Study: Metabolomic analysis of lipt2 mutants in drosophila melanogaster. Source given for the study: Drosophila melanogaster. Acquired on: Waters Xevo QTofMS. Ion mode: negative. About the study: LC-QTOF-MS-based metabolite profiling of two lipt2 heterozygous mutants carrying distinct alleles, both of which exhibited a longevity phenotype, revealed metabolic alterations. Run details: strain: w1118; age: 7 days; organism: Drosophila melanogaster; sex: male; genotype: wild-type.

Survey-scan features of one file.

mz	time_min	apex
103.004	6.19	2.0e0
118.922	6.20	6.4e0
169.048	6.20	6.1e0
133.012	6.22	3.0e0
89.028	6.24	5.1e0
60.018	6.25	1.0e1
91.002	6.27	5.1e0
188.974	6.28	1.2e1
87.047	6.28	4.1e0
125.042	6.28	4.1e0
142.017	6.31	1.3e1
240.967	6.32	1.1e1
96.965	6.32	6.1e0
129.092	6.34	4.1e0
118.921	6.35	4.1e0
172.832	6.36	4.1e0
232.990	6.38	7.1e0
242.962	6.39	1.4e1
218.007	6.39	9.1e0
128.007	6.39	3.1e0
284.988	6.40	5.1e0
116.972	6.40	5.1e0
89.025	6.40	5.1e0
663.080	6.40	4.1e0
299.009	6.42	7.1e0
191.018	6.43	1.3e1
223.015	6.43	5.1e0
154.083	6.43	4.1e0
200.101	6.47	3.0e0
125.041	6.47	2.0e0
60.016	6.48	9.1e0
157.990	6.51	4.1e0
101.019	6.51	3.0e0
128.963	6.52	1.2e1
128.002	6.52	3.0e0
240.973	6.54	9.1e0
158.988	6.54	8.1e0
154.088	6.55	1.5e1
96.962	6.55	8.1e0
105.015	6.55	4.1e0
128.954	6.58	6.1e0
125.046	6.58	6.1e0
298.070	6.59	7.1e0
116.975	6.59	5.1e0
91.007	6.59	4.1e0
99.008	6.59	3.0e0
168.840	6.60	4.1e0
70.945	6.61	3.0e0
117.021	6.61	2.0e0
96.969	6.62	7.1e0
89.021	6.63	6.1e0
61.016	6.66	4.0e0
60.020	6.67	1.3e1
232.993	6.67	3.0e0
103.041	6.68	3.0e0
188.969	6.73	1.0e1
201.027	6.74	6.1e0
244.970	6.75	5.1e0
72.947	6.75	2.0e0
218.008	6.80	1.2e1
243.977	6.81	3.0e0
298.998	6.82	7.1e0
270.978	6.82	4.1e0
105.021	6.82	2.0e0
99.047	6.83	3.0e0
143.030	6.85	1.4e1
157.992	6.85	5.1e0
102.963	6.87	4.1e0
118.969	6.87	4.1e0
89.024	6.90	6.9e0
91.003	6.90	6.1e0
191.092	6.91	5.1e0
121.029	6.95	6.1e0
157.992	6.95	5.1e0
169.045	6.96	3.0e0
240.967	6.97	1.3e1
154.089	6.98	1.5e1
116.971	6.98	8.1e0
102.959	6.98	5.1e0
131.075	7.00	1.1e1
129.094	7.02	1.5e1
173.079	7.02	9.1e0
70.948	7.02	3.0e0
101.020	7.04	3.0e0
144.975	7.07	5.1e0
168.838	7.07	2.0e0
426.014	7.08	8.1e0
105.020	7.08	6.1e0
89.023	7.09	8.1e0
218.005	7.10	1.0e1
379.044	7.11	1.1e1
242.970	7.11	8.1e0
158.986	7.18	7.1e0
170.829	7.19	4.1e0
61.987	7.19	2.0e0
121.028	7.22	9.4e0
61.017	7.23	5.1e0
72.943	7.24	3.0e0
299.001	7.26	7.1e0
91.002	7.29	3.0e0
